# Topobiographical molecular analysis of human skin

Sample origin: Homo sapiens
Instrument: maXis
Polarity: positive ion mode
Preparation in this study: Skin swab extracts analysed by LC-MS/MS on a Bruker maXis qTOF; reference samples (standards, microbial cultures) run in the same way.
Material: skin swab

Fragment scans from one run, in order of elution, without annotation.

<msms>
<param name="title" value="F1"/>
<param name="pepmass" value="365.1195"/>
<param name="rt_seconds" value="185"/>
<x>93.0718 105.0315 148.1172 153.0846 177.1115 185.0526 198.0636 199.1339 205.0549 211.1494 214.1304 225.1070 235.0736 241.0707 243.0941 247.0527 249.0788 254.0991 259.1728 262.0743 264.0840 272.1239 282.1102 302.1927 309.1725 329.1313 349.2061 363.1791</x>
<RelativeIntensity>62 51 67 54 62 51 51 54 54 59 54 54 51 51 56 64 62 54 56 72 56 56 62 62 100 56 69 80</RelativeIntensity>
</msms>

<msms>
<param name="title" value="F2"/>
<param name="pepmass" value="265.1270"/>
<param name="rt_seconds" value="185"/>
<x>107.0481 124.0836 129.0218 141.0880 150.0909 151.0741 159.1216 167.1054 173.0601 173.0926 181.1223 185.0797 185.1137 189.1235 191.1019 203.0653 205.0831 207.0812 207.1366 208.1039 209.1156 217.0791 229.1392 241.1063 248.1351 248.1915 249.1468 263.1266</x>
<RelativeIntensity>16 18 16 16 16 16 15 46 29 17 15 16 36 15 23 27 39 17 17 15 100 32 26 17 18 16 49 16</RelativeIntensity>
</msms>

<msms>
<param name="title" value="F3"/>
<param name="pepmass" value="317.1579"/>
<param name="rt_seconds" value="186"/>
<x>105.0327 106.0343 107.0470 118.9445 127.0757 133.0620 134.0655 147.0761 149.0578 150.0605 154.0652 157.0831 169.0516 174.1001 176.1162 177.0881 177.1204 181.0688 187.1093 200.9165 220.1062 222.1250 249.0881 259.0831 264.1608 283.1537 299.1830 310.0856</x>
<RelativeIntensity>31 12 62 8 8 30 8 14 100 26 9 8 8 15 23 12 8 7 14 9 28 7 8 8 12 11 8 9</RelativeIntensity>
</msms>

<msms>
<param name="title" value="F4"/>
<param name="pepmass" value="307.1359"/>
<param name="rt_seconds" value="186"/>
<x>101.0559 105.0315 114.1052 121.0659 131.0440 132.9582 133.0958 168.1017 173.1188 175.1205 184.0371 201.0969 206.9925 209.1520 213.1242 215.0704 226.0954 228.8661 229.0756 245.1403 251.1634 265.0469 272.8786 273.1577 282.0819 284.1895 289.1479 305.1310</x>
<RelativeIntensity>51 58 67 51 53 49 44 49 44 53 44 44 44 53 58 49 53 47 60 44 53 56 47 49 47 44 47 100</RelativeIntensity>
</msms>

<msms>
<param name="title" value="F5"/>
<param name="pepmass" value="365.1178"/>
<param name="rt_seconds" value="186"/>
<x>97.0609 105.0315 107.0502 123.0780 155.1058 164.0892 167.0695 196.0819 211.1254 218.0518 229.1008 233.1176 234.0717 235.1192 243.0991 249.1745 251.0373 257.1474 263.0471 271.1277 298.1487 301.1015 304.1139 310.2119 331.0927 349.1344 363.1435 363.1779</x>
<RelativeIntensity>51 71 61 46 61 100 46 49 49 61 54 59 81 51 76 51 49 61 54 56 66 49 49 49 54 56 93 83</RelativeIntensity>
</msms>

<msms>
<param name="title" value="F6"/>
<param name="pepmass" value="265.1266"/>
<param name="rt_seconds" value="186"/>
<x>105.0866 107.0440 109.0631 113.0184 128.9879 137.0981 155.1052 155.1232 158.1039 181.1235 197.0112 202.1076 203.1321 205.0863 207.1361 209.0601 209.1133 210.1280 213.1180 217.0500 228.1644 229.1410 233.1298 237.0592 245.0758 247.0863 249.1461 263.1240</x>
<RelativeIntensity>29 28 29 30 30 27 57 29 29 30 29 37 29 44 29 44 82 35 29 38 33 33 52 30 28 40 100 85</RelativeIntensity>
</msms>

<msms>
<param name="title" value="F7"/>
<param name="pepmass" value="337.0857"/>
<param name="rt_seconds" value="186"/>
<x>122.0567 167.0980 177.0941 177.1205 181.1171 193.0840 204.1535 205.0806 217.1339 219.1366 223.1278 233.1086 237.0561 257.0487 262.0969 265.1021 273.1054 275.0491 283.2051 285.1121 299.0534 301.0844 301.1086 301.1983 315.0887 319.1494 335.1425 335.1783</x>
<RelativeIntensity>30 25 31 30 27 40 26 29 27 25 29 32 29 51 26 30 34 30 25 25 29 27 35 27 30 51 36 100</RelativeIntensity>
</msms>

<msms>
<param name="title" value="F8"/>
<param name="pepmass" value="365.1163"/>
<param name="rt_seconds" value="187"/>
<x>95.0811 123.0433 127.0735 142.0919 149.0648 151.0644 176.0716 179.1052 181.0475 184.1046 185.0797 191.0726 192.1404 205.1148 213.0518 216.2092 222.1014 225.1279 243.0949 244.1044 299.1075 313.1567 319.1166 323.2390 328.1582 347.1907 354.1715 363.1763</x>
<RelativeIntensity>36 36 36 42 38 42 38 42 49 47 44 36 49 38 47 40 45 51 82 49 44 44 44 38 38 40 44 100</RelativeIntensity>
</msms>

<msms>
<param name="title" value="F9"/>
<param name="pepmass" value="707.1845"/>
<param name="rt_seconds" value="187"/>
<x>105.0316 126.0592 151.0742 161.0953 166.0536 181.0461 182.0521 236.1204 278.0428 295.1206 301.0982 301.7506 343.1097 346.0876 353.1358 365.1351 365.1851 366.1390 367.1996 374.1912 391.2006 441.2448 473.0753 499.6658 551.6744 579.1871 585.2028 614.6672</x>
<RelativeIntensity>8 7 9 7 7 31 9 10 8 7 7 8 9 7 9 100 17 29 11 7 8 9 7 7 7 8 8 7</RelativeIntensity>
</msms>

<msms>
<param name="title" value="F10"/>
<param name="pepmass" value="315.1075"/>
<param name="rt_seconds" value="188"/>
<x>95.0482 105.0314 107.0852 125.9956 127.0825 135.0804 141.0913 149.0574 150.0592 151.0667 152.0692 177.0888 184.1047 202.1105 209.1120 213.1534 223.0803 229.0739 234.1145 237.0942 254.1721 256.1125 259.0641 265.0860 274.0691 279.1437 313.1192 313.1531</x>
<RelativeIntensity>5 48 5 6 5 7 5 100 8 6 5 5 5 5 5 6 5 6 6 6 7 6 6 7 8 6 5 12</RelativeIntensity>
</msms>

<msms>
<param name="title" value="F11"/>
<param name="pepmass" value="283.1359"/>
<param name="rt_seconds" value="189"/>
<x>107.0502 109.0653 109.0993 121.1075 125.0592 143.1075 154.0579 155.1010 161.0921 161.1282 165.0662 171.9750 185.1096 215.0881 223.0061 233.1147 237.0245 238.0552 249.1479 250.0746 253.0816 254.0866 261.0663 263.1344 265.1410 269.1409 281.1314 281.1670</x>
<RelativeIntensity>29 29 28 36 33 50 27 29 41 28 29 29 29 29 28 30 28 28 46 29 76 43 28 34 29 45 100 36</RelativeIntensity>
</msms>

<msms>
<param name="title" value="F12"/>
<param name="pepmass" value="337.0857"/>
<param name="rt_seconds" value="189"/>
<x>109.0570 109.1006 118.0659 119.0488 123.1134 125.0956 129.0670 146.0413 147.1148 149.0940 159.0754 161.0424 165.0713 169.1009 177.0438 183.0675 217.1633 239.0378 249.0538 258.1178 261.0905 263.0764 267.0839 283.1506 295.1527 300.1435 320.2863 335.1808</x>
<RelativeIntensity>24 26 31 26 28 23 23 24 29 23 23 28 25 25 26 26 24 25 25 25 30 26 53 100 26 24 25 98</RelativeIntensity>
</msms>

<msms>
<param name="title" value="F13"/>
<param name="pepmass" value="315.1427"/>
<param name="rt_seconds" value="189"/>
<x>95.0850 103.0536 105.0312 105.0668 106.0398 107.0474 108.0511 109.0528 111.1054 115.0524 121.0636 131.0510 133.0625 134.0645 149.0570 150.0614 151.0366 177.0544 177.0875 191.1039 195.0561 195.0984 261.1483 279.1380 287.0559 297.1474 298.2142 313.1581</x>
<RelativeIntensity>5 8 23 15 5 81 11 5 5 7 12 5 79 7 100 17 6 6 13 13 5 7 5 6 5 6 5 9</RelativeIntensity>
</msms>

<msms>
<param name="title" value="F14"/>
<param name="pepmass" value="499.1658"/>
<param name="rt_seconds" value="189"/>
<x>106.0426 107.0492 109.0964 141.0889 151.0400 152.0410 153.0527 167.0672 180.8710 181.0444 192.1110 203.1038 209.0785 213.1476 235.0951 239.1669 271.1508 272.2683 283.1584 288.0977 301.0983 315.0878 337.1017 338.1071 367.2207 483.2922 496.1805 497.1701</x>
<RelativeIntensity>14 22 17 13 27 23 14 25 14 39 14 13 15 16 14 14 13 13 25 13 16 14 100 20 17 14 17 14</RelativeIntensity>
</msms>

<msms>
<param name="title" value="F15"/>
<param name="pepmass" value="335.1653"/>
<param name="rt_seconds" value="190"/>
<x>105.0310 123.0803 129.0535 137.0586 137.0842 147.0184 149.0577 150.0582 160.0825 164.0740 193.0868 197.0604 209.0688 229.0919 242.1277 245.1508 249.1134 251.0816 253.9851 263.0344 271.0951 281.1779 283.1516 287.1198 299.1969 317.1591 331.2267</x>
<RelativeIntensity>26 27 25 26 25 25 100 23 26 25 27 27 30 34 39 29 25 30 29 32 32 26 25 26 29 40 25</RelativeIntensity>
</msms>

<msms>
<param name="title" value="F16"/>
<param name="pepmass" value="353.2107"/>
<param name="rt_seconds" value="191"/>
<x>91.0535 96.0490 111.1137 131.0805 147.0882 150.1007 153.0920 171.0948 172.0975 173.0927 181.1224 183.0997 185.1149 186.1279 195.0977 209.1118 212.9879 215.0355 220.1265 249.1823 253.1095 257.0774 271.1180 272.1206 321.6753 335.2177 351.1741 351.2095</x>
<RelativeIntensity>18 18 19 17 18 16 19 21 17 16 18 21 21 18 16 18 17 18 22 17 19 18 18 17 19 29 100 65</RelativeIntensity>
</msms>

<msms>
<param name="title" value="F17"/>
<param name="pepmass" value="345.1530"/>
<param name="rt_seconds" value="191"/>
<x>91.0516 97.0249 105.0316 107.0831 113.1009 133.0087 133.0637 137.0575 139.0770 151.0717 155.1045 163.0734 164.0765 173.1162 175.0758 181.0460 185.1116 198.1447 199.0562 205.1261 210.1568 236.1051 250.0430 304.2631 325.0906 327.0930 328.1669 329.1970</x>
<RelativeIntensity>7 8 38 7 7 6 9 43 6 6 18 100 17 7 6 27 10 6 8 9 7 6 9 6 9 8 7 7</RelativeIntensity>
</msms>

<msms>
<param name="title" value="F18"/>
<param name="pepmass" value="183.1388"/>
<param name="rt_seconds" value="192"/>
<x>89.9056 93.0296 95.0114 105.0343 107.0687 108.0209 110.0395 123.0041 123.0758 125.0578 125.9822 127.0758 136.0178 137.0237 138.0245 139.1497 139.9859 140.0373 153.0537 154.0580 156.1365 157.1416 158.1415 167.1031 167.9858 169.0440 171.0663 181.0466</x>
<RelativeIntensity>4 4 5 4 3 4 4 7 4 5 3 3 4 3 3 5 4 3 17 4 100 12 3 5 3 4 5 41</RelativeIntensity>
</msms>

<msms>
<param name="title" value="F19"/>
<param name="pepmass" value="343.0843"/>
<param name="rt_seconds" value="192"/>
<x>95.0482 105.0324 106.0340 120.0748 121.0645 129.0526 140.0446 149.0609 150.9824 151.9846 155.0688 163.0733 164.0749 181.0481 182.0536 199.0574 217.1164 261.0776 265.0125 266.0125 283.0241 283.0732 285.0248 290.0684 293.1799 313.1057 325.0903 326.0932</x>
<RelativeIntensity>6 65 8 6 9 6 15 9 19 8 13 100 11 53 10 9 7 7 11 6 16 6 10 6 7 11 28 9</RelativeIntensity>
</msms>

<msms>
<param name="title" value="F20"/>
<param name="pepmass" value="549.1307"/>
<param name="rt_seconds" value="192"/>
<x>109.0673 117.0936 121.0638 142.0896 149.0552 154.0579 177.1655 181.0481 181.0716 201.0641 202.0116 208.0724 231.1004 232.7688 233.0761 247.0685 270.0486 336.1770 337.1016 337.1739 337.2000 338.1056 357.0885 365.1347 366.1359 421.1610 445.1583 478.3962</x>
<RelativeIntensity>4 4 4 4 5 4 4 7 4 4 5 4 4 4 8 5 5 7 100 8 6 18 5 5 4 4 4 5</RelativeIntensity>
</msms>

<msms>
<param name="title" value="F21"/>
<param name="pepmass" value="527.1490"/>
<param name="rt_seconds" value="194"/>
<x>110.0364 111.0382 115.0566 125.0573 140.0461 141.0605 149.0602 153.0533 158.1114 181.0478 182.0538 185.0795 186.0927 199.0596 207.0985 207.1328 226.1104 233.0768 249.0428 280.1220 319.1521 325.0838 343.0993 344.1063 365.1283 397.1190 421.1895 525.1837</x>
<RelativeIntensity>16 7 7 32 19 10 7 30 8 100 13 39 8 20 10 7 7 19 8 9 10 12 29 11 10 8 9 32</RelativeIntensity>
</msms>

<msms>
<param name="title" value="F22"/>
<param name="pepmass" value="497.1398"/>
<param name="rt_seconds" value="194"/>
<x>97.0289 108.0190 110.0355 125.0592 127.0385 136.0132 139.0390 151.0374 152.0416 153.0517 154.0583 169.0472 184.0707 185.0779 186.0842 251.0980 253.0697 275.0904 279.1353 295.0787 296.0818 297.1393 313.0887 314.0928 337.1040</x>
<RelativeIntensity>3 6 3 10 2 3 2 100 12 10 6 15 4 30 6 3 4 5 2 13 3 3 24 6 3</RelativeIntensity>
</msms>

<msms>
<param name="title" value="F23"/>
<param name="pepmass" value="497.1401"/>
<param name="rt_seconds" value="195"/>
<x>108.0164 123.0393 125.0580 127.0372 141.0494 151.0374 152.0399 153.0531 154.0594 169.0467 184.0697 185.0786 185.1111 186.0849 211.0588 227.0957 233.0748 253.0728 275.0887 276.0946 295.0795 296.0805 313.0898 314.0919 316.1614 337.1051 494.2763 495.2587</x>
<RelativeIntensity>3 2 5 3 2 100 9 6 6 19 3 27 2 4 3 2 3 2 3 3 20 4 32 8 2 8 2 3</RelativeIntensity>
</msms>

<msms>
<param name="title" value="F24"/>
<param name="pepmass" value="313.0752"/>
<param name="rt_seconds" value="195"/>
<x>95.0811 105.0304 105.0723 108.0874 121.0813 121.9689 127.1094 133.0981 149.0599 149.1280 150.0617 151.0370 153.0896 169.1060 173.1319 177.0818 181.1218 201.1619 209.1148 214.0251 222.0244 223.1248 227.1730 275.1595 293.1770 297.1307 311.1789 311.2163</x>
<RelativeIntensity>7 22 8 7 6 6 6 6 100 6 13 25 6 6 11 7 6 6 9 7 7 13 6 9 7 6 10 8</RelativeIntensity>
</msms>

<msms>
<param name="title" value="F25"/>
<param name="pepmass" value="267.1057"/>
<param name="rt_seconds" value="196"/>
<x>96.9709 131.0850 143.0700 155.0762 156.9884 163.0747 164.9793 191.1742 203.1130 218.1252 221.1187 225.0802 225.1339 227.0338 229.0407 235.1093 237.0285 241.0306 244.1675 244.9821 245.0443 247.0876 247.1278 249.1133 249.1405 250.1562 251.2076 265.1383</x>
<RelativeIntensity>18 17 21 18 22 18 17 18 17 21 17 17 19 47 19 23 18 17 22 18 34 36 29 22 27 23 22 100</RelativeIntensity>
</msms>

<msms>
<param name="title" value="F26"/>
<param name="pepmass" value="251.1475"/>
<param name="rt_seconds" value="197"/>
<x>95.0947 105.0662 109.0632 113.0417 121.0616 125.0623 133.0614 147.1148 156.0681 174.0199 175.0416 179.1425 182.0789 195.0311 195.0977 199.0596 205.0714 209.1464 217.0812 220.0823 231.1397 233.0600 234.1236 235.1255 243.1156 247.0826 249.1087 249.1435</x>
<RelativeIntensity>37 62 50 37 40 35 35 57 38 46 40 34 41 44 32 37 37 46 34 34 32 32 34 34 34 57 47 100</RelativeIntensity>
</msms>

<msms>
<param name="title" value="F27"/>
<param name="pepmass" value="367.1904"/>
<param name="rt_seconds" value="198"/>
<x>101.0579 107.0482 113.0523 132.0543 143.0677 161.1357 171.1027 187.0749 192.0880 195.0965 196.0999 197.0995 221.0183 229.0679 243.0943 247.0872 251.1253 252.1222 263.1247 271.1147 287.1034 291.1511 293.1268 309.1644 341.1317 349.1965 365.1339 365.1883</x>
<RelativeIntensity>2 3 2 2 2 2 3 3 2 9 4 4 3 4 3 6 19 5 3 2 2 5 4 16 5 6 100 12</RelativeIntensity>
</msms>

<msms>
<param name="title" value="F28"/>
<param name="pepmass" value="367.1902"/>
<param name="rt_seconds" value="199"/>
<x>109.0985 129.0678 135.0088 137.0587 167.0647 168.0846 195.0992 196.1016 209.1149 213.0490 221.1123 225.1012 243.0940 244.1008 251.1238 252.1308 269.1771 273.1450 287.1368 293.1312 294.1426 309.1628 313.1393 321.0803 330.1387 334.0698 365.1331 365.1952</x>
<RelativeIntensity>3 3 3 3 3 3 6 3 3 3 3 3 6 3 16 5 3 5 3 5 4 12 3 4 3 4 100 11</RelativeIntensity>
</msms>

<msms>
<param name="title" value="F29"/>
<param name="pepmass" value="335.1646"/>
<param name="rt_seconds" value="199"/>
<x>105.0306 106.0347 107.0832 149.0558 150.0619 176.0796 191.0871 194.7814 198.0553 208.0525 212.0982 225.9492 226.0867 236.1022 258.1018 273.0497 274.0988 275.0805 279.1210 283.0756 292.0833 295.0538 299.1859 301.0931 306.1528 315.1020 333.1227 333.1602</x>
<RelativeIntensity>35 35 35 49 100 37 32 35 35 38 33 37 38 35 38 35 35 40 33 35 33 37 41 38 38 43 35 33</RelativeIntensity>
</msms>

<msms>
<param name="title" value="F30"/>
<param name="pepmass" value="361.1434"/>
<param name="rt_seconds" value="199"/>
<x>105.0328 107.0811 129.0716 130.0492 137.0571 143.1029 162.0659 163.0726 164.0784 165.0509 167.0652 185.0853 201.1253 223.0744 234.0933 247.1124 267.1845 289.1736 291.1920 295.0845 300.0471 307.1850 315.1231 325.2010 327.2039 328.2305 329.1316 333.1042</x>
<RelativeIntensity>22 7 8 7 6 6 7 100 15 6 9 6 7 7 7 6 6 9 6 6 6 6 7 7 9 6 9 6</RelativeIntensity>
</msms>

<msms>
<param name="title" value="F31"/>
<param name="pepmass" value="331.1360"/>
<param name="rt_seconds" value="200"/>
<x>105.0326 137.0591 149.0581 150.0616 151.0738 152.0760 165.0709 167.0826 172.0767 189.0902 195.0815 213.1103 227.1046 239.0931 253.0841 253.1216 255.0994 263.1150 277.1776 278.1755 279.1908 285.1085 287.1275 288.1334 295.1845 297.1988 307.0439 313.1385</x>
<RelativeIntensity>10 6 100 8 13 6 5 3 3 8 7 3 5 3 4 4 13 4 11 5 5 7 20 5 4 4 3 9</RelativeIntensity>
</msms>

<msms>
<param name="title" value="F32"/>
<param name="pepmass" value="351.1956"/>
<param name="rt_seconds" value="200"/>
<x>105.0295 142.0019 143.0701 151.0913 152.0974 167.1057 173.0979 178.9988 196.1071 217.1515 221.1158 223.1367 227.1041 235.0943 245.1409 246.0601 247.1341 293.1354 297.1873 301.0361 315.1931 325.1184 333.0965 333.1997 335.1785 335.2480 349.1625 349.1984</x>
<RelativeIntensity>43 31 41 38 44 33 38 33 39 33 41 46 36 64 39 36 34 31 30 33 25 34 38 100 31 34 85 59</RelativeIntensity>
</msms>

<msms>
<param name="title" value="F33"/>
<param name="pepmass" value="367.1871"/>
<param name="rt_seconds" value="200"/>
<x>130.0854 141.1101 148.0858 149.0867 153.0650 163.0722 179.0627 181.1224 184.0642 191.0808 215.1376 217.1233 222.0718 231.0641 234.1266 251.0501 251.1241 255.1175 266.1454 267.1519 291.1570 309.1654 337.0909 348.1768 349.1996 351.1138 365.1338 365.1921</x>
<RelativeIntensity>3 5 3 3 3 3 3 3 2 3 3 3 3 2 4 3 13 3 2 3 6 6 4 3 3 3 100 8</RelativeIntensity>
</msms>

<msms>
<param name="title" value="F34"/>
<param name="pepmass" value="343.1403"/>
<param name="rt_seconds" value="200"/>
<x>105.0311 106.0378 116.9065 120.0923 121.0572 137.0564 137.0982 144.1112 163.0734 164.0799 165.0764 169.1190 176.0822 187.0459 190.0797 193.1200 198.0133 217.0812 219.1336 225.0773 233.0722 258.0890 268.1667 275.1973 307.1554 311.1241 311.1779 339.1105</x>
<RelativeIntensity>50 8 5 5 6 9 5 5 100 14 5 5 5 5 5 6 6 5 5 6 5 6 5 7 5 5 7 5</RelativeIntensity>
</msms>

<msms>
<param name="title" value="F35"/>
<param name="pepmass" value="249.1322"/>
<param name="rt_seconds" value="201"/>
<x>101.0619 106.0302 108.0873 141.0510 146.9701 171.0479 177.0834 184.0991 185.1662 187.0730 187.1437 188.1350 191.0689 191.1027 198.0971 202.0510 202.0792 205.1203 210.0731 219.0923 220.0851 226.9602 227.1219 229.0767 230.1974 233.0842 243.1154 244.0183</x>
<RelativeIntensity>43 52 43 46 50 72 48 52 52 48 54 76 54 52 65 48 57 100 43 43 48 57 50 78 48 48 52 48</RelativeIntensity>
</msms>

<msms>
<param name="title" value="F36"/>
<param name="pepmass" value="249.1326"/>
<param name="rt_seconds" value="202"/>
<x>95.0520 101.0539 121.0221 132.0497 152.0556 165.0865 177.0913 179.0014 180.1070 182.0091 185.1338 188.1187 189.1044 192.0708 198.0775 200.0804 205.1232 206.0982 209.0399 209.0687 214.0453 219.0658 220.0557 227.0770 229.0466 232.0843 247.0934 247.1273</x>
<RelativeIntensity>54 51 51 51 71 54 61 51 71 51 61 61 56 54 85 63 100 66 59 83 54 51 59 54 54 68 54 88</RelativeIntensity>
</msms>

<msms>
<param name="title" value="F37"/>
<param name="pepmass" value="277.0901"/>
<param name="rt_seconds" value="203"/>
<x>109.0652 111.0781 112.9930 123.0427 128.0571 157.0926 159.0478 169.0724 171.0818 179.0041 181.0394 182.1218 189.1318 191.0560 191.1028 195.1393 199.1451 200.1480 201.0857 203.1179 212.9850 218.0607 234.0779 256.0869 257.2542 261.1822 263.0730 275.1794</x>
<RelativeIntensity>70 74 70 85 78 74 70 74 89 81 81 70 70 78 89 81 70 85 81 78 100 93 74 78 93 81 85 85</RelativeIntensity>
</msms>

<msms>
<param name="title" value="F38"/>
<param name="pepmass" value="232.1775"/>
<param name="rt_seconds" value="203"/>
<x>90.8696 96.9591 97.9680 105.0311 106.0842 111.0802 117.0926 119.0400 133.0683 141.0393 143.1128 148.1269 155.0564 156.0085 161.1256 171.1350 171.1924 172.1367 183.0863 190.0900 191.0552 199.0553 209.0673 212.0302 215.0131 215.0670 218.9247 230.0375</x>
<RelativeIntensity>7 8 7 10 18 6 8 6 8 9 7 6 8 6 7 100 9 13 8 7 12 7 18 7 10 9 7 12</RelativeIntensity>
</msms>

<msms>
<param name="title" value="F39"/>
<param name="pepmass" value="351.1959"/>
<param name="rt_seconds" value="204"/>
<x>109.0626 130.0672 147.0352 149.0503 151.0937 153.0846 173.0403 182.0520 185.1257 191.0500 195.0977 199.1086 207.1299 217.1398 219.1630 225.0951 248.1728 255.1778 264.1996 270.1106 271.1710 281.1054 283.0980 293.1350 318.2151 319.1627 335.1642 349.1981</x>
<RelativeIntensity>40 48 38 44 46 40 42 40 44 42 42 40 48 60 48 54 46 38 46 44 38 40 38 88 50 38 40 100</RelativeIntensity>
</msms>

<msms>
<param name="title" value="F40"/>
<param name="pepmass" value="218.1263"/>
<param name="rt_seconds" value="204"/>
<x>101.0587 105.0376 107.0872 111.0414 112.0498 129.0527 130.0487 137.0980 139.0136 139.1121 147.0638 148.9750 155.0291 155.1027 156.1053 173.0822 178.0636 183.0982 197.0268 198.0216 200.9363 201.1100 201.1646 202.1129 216.0308 216.0717</x>
<RelativeIntensity>6 2 2 11 3 32 2 2 2 2 6 2 2 3 2 2 3 6 2 2 3 100 2 11 2 2</RelativeIntensity>
</msms>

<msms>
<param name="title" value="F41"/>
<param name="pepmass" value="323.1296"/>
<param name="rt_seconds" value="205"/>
<x>106.0753 106.9802 110.9523 111.0759 123.0118 137.0981 141.0205 147.9769 148.9975 152.0605 177.9920 182.0627 185.0607 207.0583 209.1119 221.0655 225.0742 229.0912 230.0859 233.0842 234.0820 239.0868 241.1139 249.0505 259.0927 272.1009 278.1123 303.0771</x>
<RelativeIntensity>59 57 48 50 50 52 54 48 50 46 46 50 48 48 54 50 100 52 57 59 57 48 57 63 46 48 50 61</RelativeIntensity>
</msms>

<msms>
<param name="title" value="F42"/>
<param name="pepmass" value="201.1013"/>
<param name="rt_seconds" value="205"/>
<x>101.0581 102.0598 109.0985 111.0424 112.0457 129.0531 130.0582 137.0934 147.0644 155.1051 156.0999 165.0894 183.0988 184.1030</x>
<RelativeIntensity>51 4 4 91 8 100 6 4 4 5 3 5 11 3</RelativeIntensity>
</msms>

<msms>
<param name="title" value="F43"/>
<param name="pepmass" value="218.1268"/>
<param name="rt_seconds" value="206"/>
<x>101.0579 109.1025 111.0419 112.0461 119.0855 120.1030 123.0813 129.0536 130.0549 137.0538 138.0939 141.9900 147.0616 156.1102 165.0929 169.0128 171.9748 173.0480 183.0997 185.0390 190.1118 199.1029 200.0888 201.1098 202.1132 208.0837 215.0208 216.1418</x>
<RelativeIntensity>9 2 17 2 3 2 2 30 7 2 2 3 3 2 3 2 2 3 12 2 3 5 3 100 20 3 2 3</RelativeIntensity>
</msms>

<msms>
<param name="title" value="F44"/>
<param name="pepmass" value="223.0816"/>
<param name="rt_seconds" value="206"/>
<x>101.0559 105.0680 108.0398 109.0652 121.0353 125.0956 126.9816 131.0827 135.1219 146.9002 147.1196 149.0915 151.1108 159.9467 160.0749 161.0574 161.0888 171.0766 175.0416 179.1078 186.0099 189.1001 189.1208 197.0073 200.0917 204.1193 205.0891 206.9811</x>
<RelativeIntensity>51 87 54 59 64 51 54 56 56 62 62 95 100 56 54 62 54 51 56 56 54 67 69 56 64 51 67 54</RelativeIntensity>
</msms>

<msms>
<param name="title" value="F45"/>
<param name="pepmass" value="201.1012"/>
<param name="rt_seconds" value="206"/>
<x>93.0756 101.0571 104.9969 111.0408 111.1111 112.0464 121.0986 129.0531 130.0543 136.0433 137.0934 139.1100 147.0620 155.1039 156.0952 159.0227 163.1508 165.0861 167.0972 173.0586 178.0531 183.0986 183.1427 185.0932 185.1129 186.1171 187.2063 189.0634</x>
<RelativeIntensity>8 48 6 100 7 8 13 70 15 7 10 15 9 6 6 7 6 15 7 7 7 7 7 8 20 6 10 8</RelativeIntensity>
</msms>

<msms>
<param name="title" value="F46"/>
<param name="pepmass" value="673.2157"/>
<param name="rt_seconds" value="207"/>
<x>105.0356 125.0555 133.0614 137.0600 150.9837 151.0366 163.0733 181.0474 182.0516 199.0567 221.1158 223.0742 259.0863 313.0895 314.0922 325.1053 327.1535 329.1674 330.2143 331.1504 333.1943 335.1824 337.1289 343.1002 345.1641 358.8827 433.0432 599.1653</x>
<RelativeIntensity>8 8 7 14 7 74 9 100 21 17 12 7 7 76 10 9 9 10 7 21 8 8 8 29 8 8 8 7</RelativeIntensity>
</msms>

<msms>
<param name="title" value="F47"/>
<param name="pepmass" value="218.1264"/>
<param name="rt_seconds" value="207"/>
<x>101.0583 105.0308 111.0410 123.0383 129.0518 129.0692 130.0563 131.0554 138.0472 139.0066 155.1059 158.0814 161.0978 173.0508 183.1030 185.0824 185.1094 191.0560 191.1027 193.0398 195.0715 198.1195 198.1447 201.1101 202.1146 202.1613 203.0669 203.1262</x>
<RelativeIntensity>7 7 24 6 14 6 7 6 7 7 6 6 6 6 15 7 9 7 6 7 8 6 6 100 21 6 6 5</RelativeIntensity>
</msms>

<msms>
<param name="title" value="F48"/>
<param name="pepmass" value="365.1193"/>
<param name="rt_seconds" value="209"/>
<x>91.0536 107.0811 111.0802 125.0578 133.1028 153.0970 161.1282 167.0688 183.0917 193.0807 195.0616 211.1264 213.0461 214.0920 243.0970 244.0993 247.1316 263.1151 282.1322 286.2783 293.1648 305.1760 309.1622 319.2765 333.1147 356.1987 363.1740 363.2099</x>
<RelativeIntensity>30 43 62 32 38 35 32 35 32 38 33 32 35 32 51 32 36 38 36 33 38 33 32 36 38 40 100 52</RelativeIntensity>
</msms>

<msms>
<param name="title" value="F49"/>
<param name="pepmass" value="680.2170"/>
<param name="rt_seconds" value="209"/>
<x>124.0438 168.0993 181.0449 184.1100 185.0041 195.1005 215.0239 229.0709 233.0852 233.1663 267.0934 297.1106 324.1978 335.1797 337.1021 338.1034 355.1226 365.1321 365.1891 366.1350 367.1396 368.2141 433.1531 448.7690 508.3383 515.2153 584.1982 655.1860</x>
<RelativeIntensity>6 9 7 8 6 6 6 7 19 8 6 10 6 7 54 31 6 100 12 35 7 7 8 6 7 7 6 7</RelativeIntensity>
</msms>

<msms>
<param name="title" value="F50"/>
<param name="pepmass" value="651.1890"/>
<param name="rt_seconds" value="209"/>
<x>105.0662 114.0990 119.0878 131.0815 163.0849 205.0437 246.0258 257.1125 265.1345 281.3180 307.1617 335.1841 337.1027 337.2002 338.1053 338.1667 343.0063 355.1039 364.1297 367.2092 417.1598 448.2595 460.9467 491.2929 533.6772 587.2391 599.6086 637.2043</x>
<RelativeIntensity>6 5 11 8 6 7 6 5 6 6 6 5 100 6 24 6 5 5 5 5 6 5 6 6 5 7 6 6</RelativeIntensity>
</msms>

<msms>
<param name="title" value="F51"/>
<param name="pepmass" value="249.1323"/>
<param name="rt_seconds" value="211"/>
<x>98.9544 98.9742 111.0425 111.0781 121.0638 123.0736 127.0764 128.0504 128.9473 137.0912 139.0981 142.0635 142.0801 151.0717 160.0725 167.0646 172.0584 175.1100 182.0682 193.1227 207.0985 218.1048 224.1030 230.0740 231.0249 238.1042 243.0939 247.1308</x>
<RelativeIntensity>33 43 41 39 36 33 43 41 38 38 36 41 41 36 34 33 33 38 41 38 33 33 36 33 38 38 34 100</RelativeIntensity>
</msms>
